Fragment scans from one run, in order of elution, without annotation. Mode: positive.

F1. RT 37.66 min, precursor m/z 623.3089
<masses>215.142 241.146 242.171 243.221 271.195 272.151 273.186 279.084 280.132 322.076 323.015 335.216 336.177 337.164 353.292 377.096 378.203 379.085 433.171 434.103 435.148 454.141 455.184 510.282 511.220 566.300 567.286 623.301</masses>
<heights>1 2 2 1 3 2 1 1 1 1 1 2 3 2 1 1 1 1 3 10 11 1 2 4 9 7 25 100</heights>

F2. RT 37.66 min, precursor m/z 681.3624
<masses>124.995 133.085 184.070 185.073 193.953 213.947 250.250 262.249 263.252 398.113 416.194 490.108 622.294 681.358</masses>
<heights>5 7 100 14 5 5 7 53 14 6 6 5 7 7</heights>

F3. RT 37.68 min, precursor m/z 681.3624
<masses>184.100 227.102 262.136 263.131 323.239 337.380 390.209 399.841 412.268 472.322 484.450 491.597 496.491 500.680 501.689 519.381 522.789 548.521 557.716 569.758 583.351 596.261 598.297 599.427 620.262 621.377 622.369 625.300 638.936 640.160 655.158 658.854 663.437 664.213 671.888 673.443</masses>
<heights>19 7 20 12 9 10 15 11 8 6 9 8 11 20 13 17 8 13 9 6 7 17 12 26 15 100 29 7 14 6 14 6 41 9 14 9</heights>

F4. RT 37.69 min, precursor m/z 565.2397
<masses>104.106 121.100 141.068 143.084 147.019 147.115 159.078 175.013 187.109 193.038 197.130 205.038 213.161 215.140 223.049 231.074 239.043 241.059 241.191 243.171 271.202 279.111 281.126 297.121 321.024 335.172 377.086 397.054 453.116 509.178 565.239</masses>
<heights>3 3 3 4 3 7 18 9 3 8 4 5 9 37 100 3 3 14 3 8 44 51 2 10 6 10 17 14 33 25 13</heights>

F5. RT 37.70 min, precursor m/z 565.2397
<masses>215.094 241.127 271.235 279.156 335.126 453.191 509.175 547.352</masses>
<heights>3 3 11 6 17 7 100 4</heights>

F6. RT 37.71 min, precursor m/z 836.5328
<masses>109.104 135.121 144.988 146.980 184.070 192.932 207.884 207.995 241.817 280.965 313.365 336.329 344.036 536.801 653.474 749.485</masses>
<heights>4 3 3 5 100 4 4 18 5 4 3 4 4 4 8 29</heights>

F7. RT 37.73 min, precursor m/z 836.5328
<masses>283.168 299.270 327.032 385.426 507.035 508.412 511.270 527.365 547.682 554.161 558.698 601.510 618.611 636.442 640.116 651.473 653.431 674.269 682.580 684.281 685.335 712.463 733.660 738.460 748.820 749.539 776.576 777.660 780.366 793.926 795.275 801.086 804.761 807.617 818.607 819.705</masses>
<heights>15 11 8 11 8 16 12 11 9 12 9 12 22 8 11 94 28 20 13 13 12 8 8 38 38 93 20 93 22 23 8 14 15 16 100 34</heights>

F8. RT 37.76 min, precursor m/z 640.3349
<masses>225.082 306.863 310.100 321.370 378.280 379.318 387.363 452.271 453.506 474.863 514.267 519.437 520.691 554.900 569.467 583.379 584.400 585.273 594.544 598.266 612.172 622.701 623.433</masses>
<heights>17 24 11 10 17 6 23 19 15 19 15 19 13 14 9 13 100 13 6 7 15 19 27</heights>

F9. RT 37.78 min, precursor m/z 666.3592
<masses>147.115 159.078 189.161 193.038 213.161 215.140 223.049 239.043 241.059 243.171 244.994 271.202 279.111 295.106 297.121 321.024 335.173 377.086 397.055 433.148 453.117 509.178 565.240 621.301</masses>
<heights>9 4 2 3 4 11 35 3 4 3 6 16 32 3 5 4 9 8 7 46 33 57 5 100</heights>

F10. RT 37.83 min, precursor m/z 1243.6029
<masses>336.063 453.104 498.185 511.313 565.182 621.382 622.346 623.468 887.413 958.014 1113.026 1197.227 1226.281</masses>
<heights>3 4 3 2 2 43 100 46 2 3 3 4 6</heights>

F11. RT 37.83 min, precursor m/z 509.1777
<masses>143.084 159.078 175.013 205.039 223.049 241.059 267.111 279.111 297.121 397.055 453.117 509.178</masses>
<heights>3 2 4 2 100 16 2 26 12 17 50 38</heights>

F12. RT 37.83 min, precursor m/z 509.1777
<masses>223.016 279.086 397.062 453.093 453.742 509.180</masses>
<heights>11 8 4 100 3 12</heights>

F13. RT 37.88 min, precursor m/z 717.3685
<masses>219.248 285.134 464.387 522.310 559.364 593.243 603.908 636.590 673.374 679.753 699.553 700.478 710.444 713.674</masses>
<heights>28 89 100 27 32 83 75 37 95 20 78 61 80 80</heights>

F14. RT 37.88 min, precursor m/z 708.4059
<masses>101.024 184.071 185.075 186.075 189.772 190.144 202.923 214.185 235.733 279.110 335.175 364.028 509.181 621.302</masses>
<heights>2 100 10 3 2 2 2 2 2 3 3 2 10 24</heights>

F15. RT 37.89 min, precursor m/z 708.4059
<masses>223.276 330.077 395.162 457.318 519.349 528.758 573.505 589.411 606.893 621.348 647.682 651.115 689.427 690.487 698.960 702.362</masses>
<heights>22 33 22 51 14 23 50 62 12 100 46 58 28 36 13 36</heights>

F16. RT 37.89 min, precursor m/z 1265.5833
<masses>643.310 644.323 645.298</masses>
<heights>54 100 54</heights>

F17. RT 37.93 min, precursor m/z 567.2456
<masses>130.071 147.115 152.136 159.078 160.082 215.139 216.143 217.148 223.048 224.053 225.054 271.202 272.206 273.209 279.111 280.113 281.117 377.086 378.090 379.091 399.056 453.090 454.118 455.121 509.158 510.182 511.183 567.245</masses>
<heights>3 3 2 6 3 9 8 4 14 12 6 6 7 4 9 10 6 9 25 20 4 3 8 15 5 7 28 100</heights>

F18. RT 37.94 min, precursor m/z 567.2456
<masses>215.146 241.161 271.217 273.297 279.119 280.168 281.249 335.180 336.223 337.169 377.074 378.051 455.250 509.369 510.209 511.207</masses>
<heights>2 2 3 5 3 4 2 4 5 9 2 4 6 3 27 100</heights>

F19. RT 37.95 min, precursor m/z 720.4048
<masses>184.105 213.192 329.107 335.336 364.236 537.303 544.520 579.605 595.451 621.410 622.183 626.556 659.290 660.156 661.527 665.323 678.396 679.200 682.123 702.367 704.131</masses>
<heights>42 6 7 25 32 14 21 9 26 100 21 7 13 20 67 16 35 12 9 15 18</heights>

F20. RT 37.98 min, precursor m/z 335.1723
<masses>193.027 197.145 204.919 213.173 215.142 223.080 231.163 243.110 271.153 277.079 279.084 281.211 283.194 305.180</masses>
<heights>2 4 4 11 10 22 2 46 35 13 100 7 6 8</heights>

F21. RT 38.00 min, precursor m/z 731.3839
<masses>93.902 110.057 111.054 111.090 184.070 185.074 230.899 265.918 283.154 301.770 311.330 340.292 377.245 453.099 509.158 518.171 565.228 625.155 625.552 643.285 698.189</masses>
<heights>2 2 5 10 100 9 2 2 3 2 2 3 2 4 4 3 3 2 2 13 2</heights>

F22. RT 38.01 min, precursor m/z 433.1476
<masses>91.053 98.983 133.099 147.115 151.013 159.019 159.078 161.130 163.013 181.024 189.161 215.140 223.049 226.984 241.059 244.994 279.111 321.024 377.087 433.148</masses>
<heights>4 8 3 50 4 2 3 5 6 2 4 6 12 3 2 69 6 22 28 100</heights>

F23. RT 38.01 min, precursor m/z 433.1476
<masses>159.155 188.983 215.150 223.088 244.907 279.169 321.031 377.106</masses>
<heights>4 3 10 7 14 18 42 100</heights>

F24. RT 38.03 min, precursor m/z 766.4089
<masses>128.105 146.115 184.070 453.095 683.216 689.269</masses>
<heights>100 51 59 3 2 2</heights>

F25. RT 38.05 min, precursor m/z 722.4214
<masses>100.111 101.114 102.066 102.090 102.126 184.071 185.074 186.075 509.159 510.163 621.311 623.312</masses>
<heights>72 21 3 52 52 100 10 2 4 3 3 5</heights>

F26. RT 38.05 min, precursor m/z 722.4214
<masses>176.142 468.326 483.387 496.520 509.218 513.386 534.273 540.619 582.319 605.248 623.469 662.528 665.090 676.639 680.574 703.787 704.870 705.649</masses>
<heights>33 34 44 50 23 82 94 63 37 62 22 77 39 99 47 49 80 100</heights>

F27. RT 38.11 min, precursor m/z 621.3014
<masses>121.099 147.115 159.078 175.013 189.161 193.038 197.129 205.039 213.161 215.140 223.049 231.075 239.043 241.059 241.191 243.171 244.994 271.202 279.111 281.125 295.105 297.121 321.024 335.173 351.166 377.087 397.055 433.148 453.117 509.178 565.240 621.301</masses>
<heights>1 3 4 1 1 3 1 1 4 11 15 1 1 2 2 3 2 20 21 1 2 2 2 12 1 4 3 26 18 38 4 100</heights>

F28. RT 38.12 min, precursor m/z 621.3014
<masses>215.133 241.184 271.209 279.119 335.166 433.202 453.203 509.211 565.281</masses>
<heights>4 7 13 5 18 9 4 36 100</heights>

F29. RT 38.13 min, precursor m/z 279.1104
<masses>197.193 199.236 204.930 215.064 222.987 223.927 235.025 261.178</masses>
<heights>11 3 16 10 100 5 3 3</heights>

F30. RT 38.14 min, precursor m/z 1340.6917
<masses>454.098 547.087 660.624 664.489 719.293 720.273 733.500 745.529 747.748 922.427 974.703 1001.596 1107.069 1151.144 1152.250 1225.447 1228.853 1253.464 1283.147 1296.741 1298.458 1323.078 1324.076</masses>
<heights>4 3 5 7 62 100 3 5 4 4 5 4 5 4 3 3 5 3 3 4 3 15 3</heights>

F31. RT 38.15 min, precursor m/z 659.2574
<masses>149.167 263.249 293.103 307.274 361.213 427.409 449.290 483.258 553.411 585.695 611.365 640.598</masses>
<heights>25 100 17 29 48 83 62 25 45 100 88 68</heights>

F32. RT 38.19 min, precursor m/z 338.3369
<masses>142.029 149.135 165.054 184.140 195.119 212.108 226.105 233.202 237.208 240.185 254.204 282.321 283.094 321.283 321.899 338.339</masses>
<heights>3 2 3 3 3 5 2 3 2 3 5 13 4 100 10 4</heights>

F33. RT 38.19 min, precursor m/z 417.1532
<masses>91.053 117.008 133.099 147.018 147.115 159.018 159.078 161.130 165.029 189.161 210.989 215.080 215.140 223.048 228.999 241.059 271.201 279.110 305.029 361.091 417.153</masses>
<heights>1 2 1 4 11 1 1 1 5 2 2 1 3 3 16 1 1 4 5 10 100</heights>

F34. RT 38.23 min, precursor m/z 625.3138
<masses>147.066 217.202 223.150 225.156 241.118 242.232 267.260 271.223 274.180 280.302 317.175 335.284 337.293 338.225 341.284 378.201 379.104 380.037 381.331 412.427 419.259 435.163 436.176 437.315 456.302 457.164 471.338 509.984 511.280 512.278 513.319 567.229 568.354 569.417 607.516</masses>
<heights>7 2 3 4 2 4 9 11 6 4 4 7 8 11 11 4 3 3 4 4 5 8 22 10 11 4 3 2 5 15 33 6 18 100 4</heights>

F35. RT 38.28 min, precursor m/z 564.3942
<masses>109.983 194.003 209.117 215.139 223.048 259.717 271.202 279.109 301.799 335.992 336.222 347.318 369.279 377.085 423.377 453.119 509.175 510.168</masses>
<heights>9 12 10 21 66 13 24 48 9 9 8 10 9 72 52 44 100 13</heights>

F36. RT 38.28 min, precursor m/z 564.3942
<masses>215.117 241.236 271.210 279.128 335.279 364.158 377.112 423.431 453.125 503.308 507.932 509.199 546.389 547.392</masses>
<heights>3 5 6 3 10 4 3 17 3 2 2 100 79 5</heights>

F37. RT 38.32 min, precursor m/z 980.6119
<masses>294.271 311.245 550.180 612.254 617.319 630.700 643.558 683.432 738.516 821.179 826.851 860.574 866.554 894.728 896.768 921.850 925.442 934.503 935.339 937.177 939.360 944.468 952.462 962.226 963.873</masses>
<heights>19 43 38 50 15 40 13 67 59 49 27 26 11 32 35 45 19 100 27 39 45 63 26 34 30</heights>

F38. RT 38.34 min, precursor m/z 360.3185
<masses>130.162 146.895 159.122 165.126 197.111 211.034 215.270 223.098 229.089 234.859 249.199 279.118 305.024 331.036 343.237</masses>
<heights>3 11 6 8 2 5 4 15 3 3 3 6 100 4 5</heights>

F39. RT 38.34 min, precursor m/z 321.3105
<masses>95.084 97.064 97.100 107.084 109.100 111.079 111.115 113.095 117.008 121.100 123.115 125.094 125.131 135.115 137.131 139.110 141.068 147.018 149.130 151.146 159.078 163.013 163.146 165.029 175.013 177.161 181.024 191.177 219.208 221.223 223.048 227.043 241.059 247.239 303.301 321.311</masses>
<heights>9 2 12 1 9 2 8 1 1 4 6 1 3 6 3 1 1 4 4 2 2 1 3 1 3 2 1 1 1 1 8 1 4 1 18 100</heights>

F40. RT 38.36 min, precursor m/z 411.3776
<masses>95.006 127.003 211.139 267.023 275.043 305.000 311.387 346.862 355.080 355.874 368.390 380.466 393.359</masses>
<heights>7 29 20 9 14 13 12 12 100 23 11 8 19</heights>

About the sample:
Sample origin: Homo sapiens
Instrument: LTQ Orbitrap Velos
Preparation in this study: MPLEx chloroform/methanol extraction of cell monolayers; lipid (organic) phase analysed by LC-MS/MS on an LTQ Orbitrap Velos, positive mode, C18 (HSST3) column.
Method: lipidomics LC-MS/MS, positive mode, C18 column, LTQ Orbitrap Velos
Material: cultured lung cells, lipid extract
Extract: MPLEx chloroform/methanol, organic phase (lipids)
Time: 36 h
Strain: Calu-3
Treatment: pandemic H1N1 influenza virus (Cal04)
Dataset: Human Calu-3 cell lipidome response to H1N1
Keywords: omics, lipidomics, H7N9
Accession: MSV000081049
